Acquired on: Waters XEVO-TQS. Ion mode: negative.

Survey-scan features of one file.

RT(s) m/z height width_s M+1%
502 196.988 1.2e8 11 -
502 197.052 1.2e8 11 -
502 197.116 1.1e8 11 -
502 196.796 1.1e8 11 -
502 196.732 1.1e8 11 -
502 197.180 1.0e8 11 -
502 196.668 9.6e7 11 -
502 196.604 8.6e7 11 -
502 197.244 7.9e7 11 -
502 196.540 7.0e7 11 -
502 196.476 6.0e7 11 -
502 196.412 3.9e7 11 -
502 199.037 1.2e7 11 -
507 191.034 5.2e7 37 -
507 190.970 4.8e7 37 -
507 191.098 4.5e7 37 -
507 191.162 4.3e7 29 -
507 190.906 4.3e7 32 -
507 190.842 4.2e7 37 -
507 191.226 4.0e7 37 -
507 190.778 3.8e7 34 -
507 190.714 3.8e7 16 -
507 191.290 3.5e7 34 -
507 190.650 3.4e7 34 -
507 190.586 3.0e7 13 -
507 190.522 2.6e7 32 -
507 190.458 1.9e7 13 -
507 191.354 1.8e7 37 -
507 191.418 1.2e7 13 -
512 249.100 1.2e7 16 -
515 265.169 1.0e8 8 -
515 264.785 9.9e7 11 -
515 264.977 9.8e7 11 -
515 264.849 9.7e7 11 -
515 265.041 9.7e7 11 -
515 264.913 9.5e7 8 -
515 265.105 9.3e7 8 -
515 264.657 9.2e7 13 -
515 264.721 8.6e7 11 -
515 264.593 8.2e7 13 -
515 265.233 7.9e7 8 -
515 264.529 7.4e7 13 -
515 265.297 6.1e7 11 -
515 265.361 3.6e7 13 -
515 148.972 1.1e7 11 -
515 149.100 1.1e7 11 -
528 231.175 1.6e7 11 -
528 230.791 1.6e7 8 -
528 230.727 1.3e7 16 -
655 450.237 1.4e7 169 -
657 478.467 1.1e7 134 -
697 94.936 1.3e7 121 -
699 94.872 1.2e7 103 -
715 94.808 1.4e7 111 -
726 94.744 1.1e7 134 -
734 95.000 1.2e7 121 -
744 95.064 1.1e7 124 -
